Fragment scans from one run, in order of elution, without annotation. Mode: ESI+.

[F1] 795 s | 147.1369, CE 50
mz_array <- c(84.0806, 130.0861)
intensity_array <- c(100, 19)

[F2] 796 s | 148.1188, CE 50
mz_array <- c(85.0839, 84.0806, 131.0896)
intensity_array <- c(100, 30, 20)

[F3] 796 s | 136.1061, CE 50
mz_array <- c(89.0974, 136.1062)
intensity_array <- c(100, 21)

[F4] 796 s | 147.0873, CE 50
mz_array <- c(84.0806, 130.0860)
intensity_array <- c(100, 18)

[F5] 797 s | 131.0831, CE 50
mz_array <- c(85.0839, 84.0806, 72.0807)
intensity_array <- c(100, 24, 3)

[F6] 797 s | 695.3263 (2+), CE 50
mz_array <- c(228.4132, 695.3237, 1007.4638, 278.7791, 276.1096, 182.6759)
intensity_array <- c(100, 48, 31, 27, 25, 24)

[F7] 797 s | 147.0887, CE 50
mz_array <- c(84.0806, 130.0861)
intensity_array <- c(100, 17)

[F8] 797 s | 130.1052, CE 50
mz_array <- c(84.0806)
intensity_array <- c(100)

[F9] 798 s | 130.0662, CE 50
mz_array <- c(84.0806)
intensity_array <- c(100)

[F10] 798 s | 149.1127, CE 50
mz_array <- c(84.0806, 86.0872, 132.0910, 85.0839, 86.0811, 56.0494)
intensity_array <- c(100, 27, 20, 18, 5, 3)

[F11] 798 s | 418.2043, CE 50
mz_array <- c(70.0650, 303.1765, 84.0809, 201.1922)
intensity_array <- c(100, 66, 54, 29)

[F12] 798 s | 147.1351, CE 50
mz_array <- c(84.0806, 130.0861)
intensity_array <- c(100, 21)

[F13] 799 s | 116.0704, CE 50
mz_array <- c(70.0650, 116.0704)
intensity_array <- c(100, 17)

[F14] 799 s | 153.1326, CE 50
mz_array <- c(89.0974, 136.1063)
intensity_array <- c(100, 14)

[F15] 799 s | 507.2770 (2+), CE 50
mz_array <- c(228.4176, 143.1180, 507.2834, 413.7121, 826.4169, 656.3270, 494.5429, 677.3557, 475.4413, 202.7591, 326.6625, 261.6364)
intensity_array <- c(100, 34, 28, 25, 19, 16, 12, 12, 12, 12, 12, 11)

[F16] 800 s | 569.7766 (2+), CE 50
mz_array <- c(228.4279, 228.3982, 372.2225, 171.0763, 1070.1113, 581.8033, 749.8544, 294.0984, 564.5110)
intensity_array <- c(100, 86, 70, 62, 55, 54, 54, 52, 50)

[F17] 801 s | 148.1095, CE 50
mz_array <- c(85.0839, 84.0807, 131.0897)
intensity_array <- c(100, 30, 21)

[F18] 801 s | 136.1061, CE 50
mz_array <- c(89.0974, 136.1062, 59.0594)
intensity_array <- c(100, 23, 3)

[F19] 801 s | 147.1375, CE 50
mz_array <- c(84.0806, 130.0860)
intensity_array <- c(100, 18)

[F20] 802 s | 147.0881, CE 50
mz_array <- c(84.0807, 130.0862)
intensity_array <- c(100, 18)

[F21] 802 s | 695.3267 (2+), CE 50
mz_array <- c(695.3256, 228.4257, 582.3013, 175.1194, 228.3998, 318.6443, 403.0157, 211.1072, 386.5278)
intensity_array <- c(100, 57, 37, 32, 24, 20, 18, 18, 18)

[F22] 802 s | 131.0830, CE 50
mz_array <- c(85.0839, 84.0807)
intensity_array <- c(100, 23)

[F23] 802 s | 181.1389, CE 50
mz_array <- c(74.0784, 70.0652, 61.0588, 181.1375)
intensity_array <- c(100, 39, 35, 22)

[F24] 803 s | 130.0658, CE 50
mz_array <- c(84.0807)
intensity_array <- c(100)

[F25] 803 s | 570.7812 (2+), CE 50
mz_array <- c(228.4288, 228.3970, 1113.1810, 205.8505, 742.7625, 326.8300, 212.6842, 144.3384)
intensity_array <- c(100, 35, 14, 13, 13, 12, 12, 11)

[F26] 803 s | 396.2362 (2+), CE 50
mz_array <- c(84.0806, 110.0711, 156.0767, 228.4313, 129.1024, 228.3995, 187.6426, 555.3332, 400.1074, 120.7421, 90.7653)
intensity_array <- c(100, 99, 68, 45, 27, 24, 10, 10, 9, 8, 8)

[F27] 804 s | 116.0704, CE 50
mz_array <- c(70.0650, 116.0705)
intensity_array <- c(100, 20)

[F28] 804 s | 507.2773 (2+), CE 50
mz_array <- c(507.2793, 143.1178, 413.7119, 826.4186, 143.0818, 713.3701, 115.0865, 422.2250, 228.4096, 171.0772, 112.0872, 478.7674, 843.4445, 197.1036, 652.3141, 106.2805, 314.1612, 144.1212)
intensity_array <- c(100, 95, 64, 55, 29, 28, 27, 22, 22, 21, 20, 15, 15, 13, 12, 11, 11, 10)

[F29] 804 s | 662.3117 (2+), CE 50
mz_array <- c(228.4280, 228.3976, 187.1079, 439.8864, 454.2383, 861.9384)
intensity_array <- c(100, 27, 27, 23, 22, 18)

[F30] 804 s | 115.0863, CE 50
mz_array <- c(70.0651, 115.0872, 97.0758)
intensity_array <- c(100, 7, 4)

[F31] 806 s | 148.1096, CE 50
mz_array <- c(85.0839, 84.0806, 131.0897)
intensity_array <- c(100, 30, 20)

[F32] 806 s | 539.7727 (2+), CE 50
mz_array <- c(228.4248, 539.7774, 127.6674, 885.6243, 747.0026, 396.8889, 178.5557, 269.4948, 157.7272, 239.8273)
intensity_array <- c(100, 40, 16, 15, 14, 13, 13, 13, 12, 12)

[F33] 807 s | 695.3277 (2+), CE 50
mz_array <- c(695.3307, 582.2972, 950.4688, 228.4064, 171.0775, 228.4358, 175.1193, 582.8035, 877.3855, 683.3270, 985.2853, 496.2551, 155.0828, 753.7719, 280.1075, 239.7779)
intensity_array <- c(100, 40, 26, 26, 24, 24, 23, 17, 17, 15, 15, 15, 14, 13, 11, 11)

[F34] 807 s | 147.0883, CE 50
mz_array <- c(84.0806, 130.0861)
intensity_array <- c(100, 19)

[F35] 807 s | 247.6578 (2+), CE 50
mz_array <- c(70.0650, 84.0806, 110.0709, 156.0766, 129.1023, 74.0600, 228.4031, 130.0861, 72.0807, 85.0839, 228.4331, 147.1128, 103.2165, 86.0968, 66.4143, 239.1519, 456.0838, 159.5399)
intensity_array <- c(100, 61, 35, 28, 21, 16, 12, 12, 11, 7, 7, 6, 6, 5, 5, 5, 5, 5)

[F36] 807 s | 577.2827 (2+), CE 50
mz_array <- c(228.4083, 129.1024, 262.1392, 173.1285, 147.1132, 377.1694, 1132.6324)
intensity_array <- c(100, 41, 40, 33, 27, 26, 17)

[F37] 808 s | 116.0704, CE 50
mz_array <- c(70.0650, 116.0705)
intensity_array <- c(100, 21)

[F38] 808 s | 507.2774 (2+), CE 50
mz_array <- c(507.2800, 143.1180, 413.7117, 826.4245, 422.2262, 713.3675, 115.0869, 143.0820, 171.0765, 228.4072, 228.4336, 414.2112, 112.0869, 335.1738, 152.0809, 848.1398, 934.1255, 862.6801)
intensity_array <- c(100, 90, 75, 71, 37, 37, 30, 28, 26, 26, 19, 18, 16, 15, 14, 12, 12, 11)

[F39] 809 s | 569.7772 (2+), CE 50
mz_array <- c(228.4245, 372.2293, 295.5961, 290.2842, 118.5107, 344.1065, 346.2528)
intensity_array <- c(100, 27, 22, 19, 17, 17, 16)

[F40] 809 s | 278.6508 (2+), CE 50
mz_array <- c(70.0651, 153.0661, 228.4194, 195.0766, 125.0717, 71.0492, 175.1187, 84.0807, 158.0920, 115.0863, 116.0708, 120.0803, 245.6301, 303.1776, 354.1900, 551.2155, 249.1284, 60.0557)
intensity_array <- c(100, 75, 53, 37, 30, 25, 24, 24, 20, 20, 18, 18, 17, 16, 15, 15, 14, 13)

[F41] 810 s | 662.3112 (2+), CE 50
mz_array <- c(228.4169, 187.1078, 505.2473, 143.0818, 657.1822, 845.6566, 274.5571, 828.9902, 217.1544, 243.3239)
intensity_array <- c(100, 18, 16, 15, 9, 9, 8, 8, 8, 7)

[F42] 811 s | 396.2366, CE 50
mz_array <- c(84.0809, 70.0652, 330.8130, 56.0493)
intensity_array <- c(100, 87, 30, 25)

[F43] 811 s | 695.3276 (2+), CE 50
mz_array <- c(695.3229, 228.4297, 582.3021, 228.4043, 171.0760, 227.2190, 173.5179, 349.7268, 147.8546)
intensity_array <- c(100, 49, 38, 34, 25, 22, 21, 20, 17)

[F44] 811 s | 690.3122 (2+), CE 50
mz_array <- c(228.4289, 228.3983, 187.1084, 171.0766, 1118.0873, 611.2314, 926.4031, 1124.7103)
intensity_array <- c(100, 37, 32, 24, 19, 17, 17, 15)

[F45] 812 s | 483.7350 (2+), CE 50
mz_array <- c(228.4170, 187.1090, 522.2789, 760.3424, 583.1555, 551.3708, 250.0715, 139.6831)
intensity_array <- c(100, 8, 7, 6, 6, 6, 6, 6)

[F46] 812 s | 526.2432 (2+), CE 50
mz_array <- c(228.4174, 766.3580, 189.0874, 143.0820, 143.7440, 185.5754, 239.6348)
intensity_array <- c(100, 17, 14, 13, 11, 10, 9)

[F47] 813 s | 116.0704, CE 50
mz_array <- c(70.0650, 116.0705)
intensity_array <- c(100, 21)

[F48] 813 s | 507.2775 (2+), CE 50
mz_array <- c(228.4247, 143.1187, 826.4085, 928.3955, 111.0881, 721.8093, 220.3961, 112.0870, 115.0868, 720.8304, 148.1506, 141.7167, 106.4249)
intensity_array <- c(100, 71, 39, 29, 29, 29, 28, 28, 28, 27, 27, 25, 25)

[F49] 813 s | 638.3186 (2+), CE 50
mz_array <- c(228.4245, 1090.5237, 228.3934, 1023.0997, 297.8476, 645.3680, 197.7565, 143.0825, 196.9639)
intensity_array <- c(100, 18, 12, 10, 10, 9, 8, 8, 8)

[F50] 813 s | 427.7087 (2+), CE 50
mz_array <- c(228.4170, 155.0452, 611.2518, 483.1918, 127.0866, 349.1984, 112.0865, 95.0695, 437.2778, 313.6230, 118.7462)
intensity_array <- c(100, 53, 52, 43, 32, 22, 20, 20, 19, 19, 18)

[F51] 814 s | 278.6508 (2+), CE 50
mz_array <- c(228.4317, 70.0651, 228.3998, 84.0807, 153.0659, 125.0715, 195.0768, 120.0806, 116.0701, 555.7027, 303.1754, 86.0968, 158.0914, 108.8837, 130.1729, 184.2445)
intensity_array <- c(100, 82, 64, 49, 49, 43, 40, 23, 22, 21, 21, 18, 17, 16, 16, 16)

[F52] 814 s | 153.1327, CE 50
mz_array <- c(89.0975, 136.1066, 125.1085)
intensity_array <- c(100, 18, 9)

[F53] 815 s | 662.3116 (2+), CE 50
mz_array <- c(228.4228, 143.0813, 187.1085, 222.9672, 914.2120, 924.5696, 1044.0353, 529.2290, 243.8781, 190.4353, 256.7783, 194.0932, 293.1858)
intensity_array <- c(100, 32, 28, 17, 17, 17, 17, 17, 16, 16, 15, 15, 15)

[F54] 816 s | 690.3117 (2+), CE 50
mz_array <- c(187.1080, 228.4220, 171.0765, 454.2290, 926.3930, 1165.2151, 155.0817, 143.0812, 179.4265, 350.7370, 157.4682, 383.4056, 588.6191, 553.8194)
intensity_array <- c(100, 54, 43, 42, 35, 30, 30, 29, 27, 26, 26, 25, 25, 24)

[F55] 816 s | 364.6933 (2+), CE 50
mz_array <- c(228.4186, 86.0603, 84.9631, 364.6928, 603.9807, 519.2181, 194.7967)
intensity_array <- c(100, 63, 24, 23, 23, 23, 22)

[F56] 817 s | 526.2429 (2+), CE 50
mz_array <- c(228.4178, 189.0871, 766.3470, 286.1372, 110.0714, 115.0872, 846.8340, 176.5942, 807.0148, 150.7736, 936.9824, 240.7349, 238.6976, 461.0474)
intensity_array <- c(100, 22, 22, 18, 15, 13, 12, 12, 12, 12, 11, 11, 11, 11)

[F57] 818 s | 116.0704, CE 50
mz_array <- c(70.0650, 116.0705)
intensity_array <- c(100, 22)

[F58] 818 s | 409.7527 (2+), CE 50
mz_array <- c(129.1022, 228.4115, 203.1028, 140.0710, 86.0964, 373.0489, 151.0915, 87.2962)
intensity_array <- c(100, 82, 73, 49, 45, 27, 25, 25)

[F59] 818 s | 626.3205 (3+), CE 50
mz_array <- c(228.4095, 1367.7500, 414.8237, 922.9970, 262.2895, 164.7894)
intensity_array <- c(100, 19, 15, 14, 14, 13)

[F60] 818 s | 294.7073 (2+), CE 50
mz_array <- c(228.4175, 72.0808, 84.0805, 129.1019, 86.0963, 346.6466, 65.4811, 506.8824, 496.2516, 200.7585, 105.4736, 228.3913)
intensity_array <- c(100, 93, 86, 63, 52, 12, 11, 11, 11, 10, 10, 9)

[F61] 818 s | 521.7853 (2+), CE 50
mz_array <- c(228.4137, 129.1023, 616.3397, 913.3651, 248.4100, 228.6236, 228.4667, 449.1831, 667.3659, 259.6422, 215.7836)
intensity_array <- c(100, 39, 32, 22, 20, 20, 19, 19, 19, 18, 18)

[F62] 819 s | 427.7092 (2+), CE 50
mz_array <- c(228.4144, 483.1964, 611.2522, 155.0452, 129.1021, 115.0868, 554.2268, 130.0862, 311.1463, 386.1761, 181.7944, 112.0867, 127.0862, 340.1645)
intensity_array <- c(100, 87, 63, 63, 42, 38, 37, 34, 32, 29, 28, 23, 23, 21)

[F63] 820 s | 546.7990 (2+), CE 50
mz_array <- c(228.4019, 228.4346, 127.0871, 451.7003, 129.1025, 483.3925, 134.3087, 260.1643, 175.3024)
intensity_array <- c(100, 79, 19, 15, 14, 12, 12, 11, 11)

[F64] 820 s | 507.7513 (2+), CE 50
mz_array <- c(228.4176, 557.2761, 113.0717, 143.0806, 795.4080, 727.0773)
intensity_array <- c(100, 24, 21, 18, 16, 16)

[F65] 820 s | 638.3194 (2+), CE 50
mz_array <- c(228.4171, 228.3588, 498.9965, 414.1165)
intensity_array <- c(100, 27, 16, 15)

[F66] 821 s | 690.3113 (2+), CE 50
mz_array <- c(228.4197, 454.2279, 187.1068, 171.0773, 393.6191, 143.0816, 224.3909, 852.2486)
intensity_array <- c(100, 91, 63, 58, 46, 44, 42, 39)

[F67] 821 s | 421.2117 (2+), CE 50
mz_array <- c(228.4103, 149.9909, 226.1902, 173.3015)
intensity_array <- c(100, 7, 5, 5)

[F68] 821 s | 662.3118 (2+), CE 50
mz_array <- c(228.4313, 228.3992, 526.9097, 214.2220, 217.0570, 144.2895, 829.5881, 246.8943)
intensity_array <- c(100, 54, 23, 21, 21, 21, 20, 18)

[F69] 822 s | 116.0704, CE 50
mz_array <- c(70.0650, 116.0705)
intensity_array <- c(100, 21)

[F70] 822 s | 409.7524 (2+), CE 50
mz_array <- c(228.4323, 228.3998, 129.1015, 203.1017, 277.3306, 86.0965, 143.2586, 229.7886, 135.5804, 431.6059, 266.2439, 88.3523)
intensity_array <- c(100, 84, 43, 37, 23, 23, 21, 20, 19, 19, 18, 18)

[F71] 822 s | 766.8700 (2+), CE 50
mz_array <- c(228.4171, 171.0757, 1090.5261, 171.4394, 504.6467, 963.4521, 294.5213)
intensity_array <- c(100, 26, 24, 14, 14, 13, 11)

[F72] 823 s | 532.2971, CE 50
mz_array <- c(84.0806, 129.1028, 70.0650, 135.0842)
intensity_array <- c(100, 27, 27, 15)

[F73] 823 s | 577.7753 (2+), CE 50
mz_array <- c(228.4226, 1124.1576, 365.7900, 186.2051, 239.6629)
intensity_array <- c(100, 22, 16, 13, 13)

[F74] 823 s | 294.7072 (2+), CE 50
mz_array <- c(72.0806, 84.0807, 86.0964, 228.4176, 129.1022, 84.0443, 170.1495, 130.0859, 544.4921, 378.9241, 260.6833, 106.6664, 287.8373, 345.8821, 150.7669, 82.5635)
intensity_array <- c(100, 72, 58, 57, 48, 9, 7, 7, 7, 6, 6, 6, 6, 6, 6, 5)

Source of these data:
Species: Escherichia coli
Acquired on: Thermo Orbitrap Exploris 240
Dose: 4x MIC
Material: culture supernatant
Strain: clinical isolate
Time: 2 h
Data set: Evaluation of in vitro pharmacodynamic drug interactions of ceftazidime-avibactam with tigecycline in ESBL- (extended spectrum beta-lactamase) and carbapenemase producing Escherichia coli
